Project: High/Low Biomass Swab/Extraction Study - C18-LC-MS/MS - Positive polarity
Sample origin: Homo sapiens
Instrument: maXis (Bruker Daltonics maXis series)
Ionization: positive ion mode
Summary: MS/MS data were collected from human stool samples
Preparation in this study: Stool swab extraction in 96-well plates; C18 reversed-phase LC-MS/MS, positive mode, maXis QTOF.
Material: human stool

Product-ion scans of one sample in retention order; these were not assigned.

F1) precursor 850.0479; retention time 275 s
over 50%: 807.997. 20 to 50%: 205.967,297.944,329.017,354.836,391.950,541.087,542.934,571.399,600.927,624.405,675.976,719.377,769.714,781.369,808.063,808.987,809.028.

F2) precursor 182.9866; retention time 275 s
over 50%: 97.969,115.981,143.994,159.085,160.060,160.130,162.007,177.978. 20 to 50%: 84.958,100.991,113.962,140.946,141.959,147.986,159.863,159.973,163.151,180.019.

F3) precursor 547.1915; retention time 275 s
over 50%: 526.981. 20 to 50%: 115.958,150.969,245.908,247.926,299.102,334.988,335.898,337.104,338.094,338.114,354.192,367.973,489.200,498.492,517.988,519.006,527.511.

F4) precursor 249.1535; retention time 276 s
over 50%: 76.934,124.107,136.075,149.944,162.010,174.104,214.110,215.065,233.036. 20 to 50%: 160.992,192.885,204.023. 5 to 20%: 151.147,237.752.

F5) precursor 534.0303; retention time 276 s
over 50%: 508.512,511.016. 20 to 50%: 172.097,183.054,186.114,220.092,260.083,269.090,316.807,323.226,333.759,337.099,433.505,472.957,477.095,490.503,512.519,520.054.

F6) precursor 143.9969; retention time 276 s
over 50%: 84.962,102.971,121.964,122.018,125.984,133.049,143.997. 20 to 50%: 101.948,120.989,126.102,128.018.

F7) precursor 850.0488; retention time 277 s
over 50%: 390.210,391.153,663.942,675.988,677.929,808.009,850.054. 20 to 50%: 83.023,240.137,248.913,357.955,386.472,563.956,565.441,567.760,634.942,692.736,705.764.

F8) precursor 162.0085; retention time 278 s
over 50%: 84.960,96.056,97.989,98.989,117.050,119.044,131.053,131.084,139.977,143.110,143.999,162.010. 20 to 50%: 105.947.

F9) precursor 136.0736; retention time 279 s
over 50%: 136.075. 5 to 20%: 94.063,97.987,107.088,115.052.

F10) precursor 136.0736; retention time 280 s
over 50%: 136.074. 5 to 20%: 89.022,98.985,109.104,113.041,114.024,123.950,126.044.

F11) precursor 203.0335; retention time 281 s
over 50%: 130.085,143.997,159.000,162.007,176.035,188.078. 20 to 50%: 90.976,121.056,130.103,133.975,162.996,163.962,166.013,180.021,185.031,196.985. 5 to 20%: 148.088,203.033.

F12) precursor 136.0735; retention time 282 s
over 50%: 136.074. 20 to 50%: 115.045. 5 to 20%: 79.016,116.005,116.929,117.951,123.031,124.050,133.055. up to 5%: 104.986.

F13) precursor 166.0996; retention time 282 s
over 50%: 84.961,124.098,125.987,143.998,162.007,166.098. 20 to 50%: 100.989,105.033,106.046,125.028,125.073,126.004,142.982,143.003,145.021,149.969,156.070,164.051.

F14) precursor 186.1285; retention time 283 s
over 50%: 101.964,102.975,125.986,133.982,143.995,145.125,162.006,163.001,164.038,172.975,176.095,180.016,186.132. 20 to 50%: 97.975,145.995,160.047,163.115,167.113.

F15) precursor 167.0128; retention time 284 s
over 50%: 84.959,124.084,125.075,125.987,132.841,143.996,151.062. 20 to 50%: 97.074,97.990,105.033,117.035,125.090,133.015,138.992,146.094,150.064,162.007. 5 to 20%: 145.009.

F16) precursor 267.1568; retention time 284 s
over 50%: 99.044,110.056,119.078,187.027,189.009,208.977,267.159. 20 to 50%: 99.078,101.065,123.082,156.085,172.095,194.959,200.010,205.195,225.953,244.883,245.014.

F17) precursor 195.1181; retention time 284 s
over 50%: 134.060,136.071,144.096,152.966,153.944,170.975,172.014,172.978,175.995,191.992,195.121. 20 to 50%: 89.060,118.924,126.976,138.047,161.029,163.990,171.959.

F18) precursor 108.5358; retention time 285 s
over 50%: 93.055,95.984,96.085,97.028. 20 to 50%: 90.868.

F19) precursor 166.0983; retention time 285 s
over 50%: 84.958,124.084,125.985,166.096. 20 to 50%: 87.043,105.034,123.990,124.056,125.076,126.095,143.997,145.012,147.078,149.028,157.080,162.004,163.026. 5 to 20%: 143.031.

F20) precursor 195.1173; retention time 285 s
over 50%: 136.074,145.096,177.073. 20 to 50%: 89.052,101.910,108.958,109.062,133.084,137.084,141.971,152.934,152.974,153.109,158.997,171.037,173.093,174.056,179.089.

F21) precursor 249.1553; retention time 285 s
over 50%: 171.087,183.092,190.120,191.023,204.956,216.020. 20 to 50%: 83.050,136.073,166.867,181.173,187.021,194.027,208.951,217.120,229.951. 5 to 20%: 92.984,186.924,204.842.

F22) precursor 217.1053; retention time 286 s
over 50%: 217.106. 5 to 20%: 101.059,105.030,111.044,116.998,123.079,129.123,135.964,153.082,158.076,172.097,175.026,183.102,187.005,187.108,189.017,195.056,201.182.

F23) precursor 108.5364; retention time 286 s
over 50%: 87.004,90.944,97.025. 20 to 50%: 98.002,98.852.

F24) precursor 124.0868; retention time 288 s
over 50%: 124.090. 20 to 50%: 84.046,102.977,104.030,107.060.

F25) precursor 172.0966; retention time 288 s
over 50%: 126.093,132.002,135.119,149.011,150.015,151.960,156.055,170.053,172.095. 20 to 50%: 87.038,88.050,114.092,131.930,137.000,144.003,152.856,153.126,154.960.

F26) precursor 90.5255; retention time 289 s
over 50%: 79.018,88.024. 5 to 20%: 79.062,80.034,87.001,87.861,88.007. up to 5%: 88.092.

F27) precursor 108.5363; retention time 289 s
over 50%: 82.064,97.032,99.949.

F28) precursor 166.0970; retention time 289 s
over 50%: 84.959,105.034,125.986,162.011,163.030,166.096. 20 to 50%: 100.989,105.943,106.037,108.062,124.086,125.093,139.983,143.035,143.999,144.049,146.919,157.040.

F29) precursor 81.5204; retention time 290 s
over 50%: 79.016. 20 to 50%: 79.618. 5 to 20%: 79.062,79.094,79.122.

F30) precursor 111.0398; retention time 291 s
over 50%: 79.020,88.023,96.008,97.027,99.011,100.030,107.018. 20 to 50%: 98.983,103.003.

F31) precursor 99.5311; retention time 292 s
over 50%: 79.020,87.001,88.023,90.006,96.011,97.013,97.028,98.016. 20 to 50%: 74.935,92.110,97.987. 5 to 20%: 90.093.

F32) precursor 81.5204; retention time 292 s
over 50%: 79.019. 20 to 50%: 78.253,79.780. 5 to 20%: 79.650.

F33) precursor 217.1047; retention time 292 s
over 50%: 217.105. 20 to 50%: 158.080. 5 to 20%: 86.965,133.931,153.099,155.068,160.143,160.987,172.050,175.105,180.003,181.053,182.952,191.128,194.971,194.998,198.033,215.094.

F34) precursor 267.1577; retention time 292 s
over 50%: 267.154. 20 to 50%: 94.074,172.095,186.009,186.114,187.108,198.064,209.075,226.027,232.157,265.148. 5 to 20%: 159.098,215.173,225.057,227.009,234.078,245.073,263.109.

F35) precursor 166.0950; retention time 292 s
over 50%: 84.958. 20 to 50%: 125.986,143.995,166.098. 5 to 20%: 80.050,98.975,102.969,105.035,113.962,121.067,124.088,125.964,135.045,143.975,148.967,162.006,162.996,164.066.

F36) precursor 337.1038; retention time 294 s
over 50%: 337.104. 5 to 20%: 136.073,158.089,171.147,184.069,197.024,198.997,210.114,211.919,235.044,245.008,254.090,266.201,282.063,285.019,291.962,300.696,309.677.

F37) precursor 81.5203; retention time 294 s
over 50%: 79.020. 20 to 50%: 79.120. 5 to 20%: 78.958.

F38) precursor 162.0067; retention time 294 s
over 50%: 143.998. 20 to 50%: 122.021,122.098,126.089,139.980,145.019,151.076,153.023,157.015,162.009.

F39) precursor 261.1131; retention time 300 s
over 50%: 261.115. 20 to 50%: 121.067,124.023,160.989,171.043,178.999,186.114,191.904,194.002,199.128,217.146,220.024,221.016,232.927,239.928,241.226. 5 to 20%: 219.750,229.243.

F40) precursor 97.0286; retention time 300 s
over 50%: 87.004. 20 to 50%: 88.526.

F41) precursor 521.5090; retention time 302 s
over 50%: 120.067,172.097,190.996,229.913,274.811,395.478,404.473,433.120,437.958,461.978,471.704,498.492,507.488. 20 to 50%: 157.120,334.100,376.905,443.158,459.703.

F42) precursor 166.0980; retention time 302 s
over 50%: 125.988,143.996. 20 to 50%: 82.943,84.959,124.086,125.077,134.028,134.046,140.947,152.043,162.015,166.099. 5 to 20%: 126.115,147.078,148.085,163.031. up to 5%: 105.028,152.959.

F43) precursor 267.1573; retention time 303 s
over 50%: 123.119,186.109,249.148,267.157. 20 to 50%: 81.072,135.082,154.052,185.045,188.012,191.108,196.980,214.925,216.970,227.926,241.142,242.943,249.249,254.059.

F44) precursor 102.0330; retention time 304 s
over 50%: 79.018,88.023,97.030. 20 to 50%: 98.030. 5 to 20%: 88.079,92.045,99.874. up to 5%: 88.878.

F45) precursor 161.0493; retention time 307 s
over 50%: 83.088,96.999,97.991,101.079,101.950,102.045,113.962,125.981,131.976,138.030,139.053,141.959,143.070,143.999,147.039,159.051.

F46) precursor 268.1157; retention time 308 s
over 50%: 83.090,86.057,96.091,100.991,114.096,133.971,141.105,180.999,183.978,186.118,197.080,211.066,227.935,239.075,242.042,244.091,262.104,268.116.

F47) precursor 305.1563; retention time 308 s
over 50%: 305.156. 5 to 20%: 101.101,105.033,153.035,167.039,188.864,192.033,198.044,206.030,214.864,220.865,245.117,268.138,274.129,275.910,281.102,299.910,303.225.

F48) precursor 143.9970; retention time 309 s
over 50%: 84.959. 20 to 50%: 97.996,104.006,116.005,121.966,122.021,125.988. 5 to 20%: 101.946,102.968,132.049.

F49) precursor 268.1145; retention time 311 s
over 50%: 101.055,115.098,172.097,186.115,187.147,188.032,244.007,268.115. 20 to 50%: 85.101,99.121,169.052,171.121,195.131,198.050,208.041,240.114,251.161,255.074.

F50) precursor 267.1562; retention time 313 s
over 50%: 267.158. 20 to 50%: 87.049,111.119,116.069,123.040,172.094,175.068,186.116,188.062,202.170,206.061,208.073,212.072,234.082,235.035,238.885,249.142,263.067.

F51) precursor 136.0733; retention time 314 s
over 50%: 136.073. 5 to 20%: 104.026,115.964,117.957,124.054,124.988,126.972.

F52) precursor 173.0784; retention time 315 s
over 50%: 173.077. 20 to 50%: 87.041,104.004,105.033,110.977,112.954,114.095,125.981,131.928,132.992,138.033,140.025,141.039,149.935,151.945,155.968,160.999,170.020.

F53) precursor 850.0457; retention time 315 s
over 50%: 125.030,151.167,207.070,245.936,564.954,572.526,604.476,675.973,729.013,807.992,850.052. 20 to 50%: 424.180,533.533,534.659,540.939,557.864,585.601,625.121.

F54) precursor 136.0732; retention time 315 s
over 50%: 136.076. 5 to 20%: 109.077,117.955,124.052. up to 5%: 95.057.

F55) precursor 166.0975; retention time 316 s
over 50%: 105.033,114.973,124.087,125.985,143.037,143.998,166.100. 20 to 50%: 84.959,97.990,119.002,121.029,125.082,126.030,140.999,146.022,152.976,155.983,162.017.

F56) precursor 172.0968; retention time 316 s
over 50%: 172.099. 20 to 50%: 84.958,95.047,97.989,109.100,110.974,114.090,131.930,147.042,148.950,149.937,151.069,153.949,161.057,170.052.

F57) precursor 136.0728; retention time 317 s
over 50%: 136.074. 20 to 50%: 111.993,114.062. 5 to 20%: 97.987.

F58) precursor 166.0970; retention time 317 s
over 50%: 124.086,143.995,149.060,166.095. 20 to 50%: 82.945,84.960,97.990,105.028,123.097,125.086,125.989,126.042,127.142,141.997,147.986,149.942,150.054,163.023.

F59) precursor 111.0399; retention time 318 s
over 50%: 79.017,87.006,88.022,97.029. 20 to 50%: 89.004,96.007,99.014,99.034,109.016.

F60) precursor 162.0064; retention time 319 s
over 50%: 114.094,137.995,143.993. 20 to 50%: 97.988,101.948,118.035,121.026,121.975,125.984,138.044,139.980,143.103,144.020,159.042.

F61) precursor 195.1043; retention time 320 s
over 50%: 136.073. 20 to 50%: 82.026,133.088,149.062,163.059,167.069,170.949,176.013,177.033,181.013,182.049,184.037. 5 to 20%: 121.065,143.996,168.076,173.959,183.210,193.054.

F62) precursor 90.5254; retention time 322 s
over 50%: 79.017,88.024. 5 to 20%: 87.926,88.122.

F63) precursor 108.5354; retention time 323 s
over 50%: 87.006,107.018.

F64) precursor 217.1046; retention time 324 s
over 50%: 217.106. 20 to 50%: 105.037,195.910,198.097,202.049. 5 to 20%: 113.096,116.998,158.084,160.989,174.971,177.099,185.128,189.110,195.051,197.013,199.053,199.098,207.059.

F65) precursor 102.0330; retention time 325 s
over 50%: 88.025. 20 to 50%: 79.018,82.022,84.965,87.988,88.955,97.029. 5 to 20%: 88.055.

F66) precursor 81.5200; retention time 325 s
over 50%: 79.017. up to 5%: 79.285.

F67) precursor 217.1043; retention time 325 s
over 50%: 217.105. 20 to 50%: 179.007,193.991. 5 to 20%: 82.024,123.117,127.033,134.957,138.040,153.979,154.075,160.989,176.972,193.001,195.034,199.064,201.052,211.980,212.959.

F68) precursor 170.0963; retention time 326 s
over 50%: 170.096. 20 to 50%: 93.055,111.117,125.097,126.046,130.005,134.067,158.066. 5 to 20%: 86.963,87.039,129.107,146.027,151.071,158.011. up to 5%: 96.970,167.903.

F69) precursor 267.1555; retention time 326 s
over 50%: 101.059,221.069,243.991,267.155. 20 to 50%: 95.085,98.987,109.106,114.968,133.079,142.106,164.023,183.100,186.109,187.117,190.988,195.209,250.151,265.038.

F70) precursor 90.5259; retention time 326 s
over 50%: 79.019,88.022. 5 to 20%: 80.020.

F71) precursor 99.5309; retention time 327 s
over 50%: 97.029. 20 to 50%: 79.023,87.006,88.027. 5 to 20%: 94.981.

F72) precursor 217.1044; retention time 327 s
over 50%: 217.105. 20 to 50%: 140.002,174.999. 5 to 20%: 158.084,159.085,163.077,170.061,173.082,177.083,179.004,181.053,185.001,191.062,194.033,195.070,195.115,199.126,215.021.

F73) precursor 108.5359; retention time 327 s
over 50%: 83.926,97.029,97.989. 20 to 50%: 86.006,99.893. 5 to 20%: 84.987.

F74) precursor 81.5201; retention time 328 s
over 50%: 79.018.
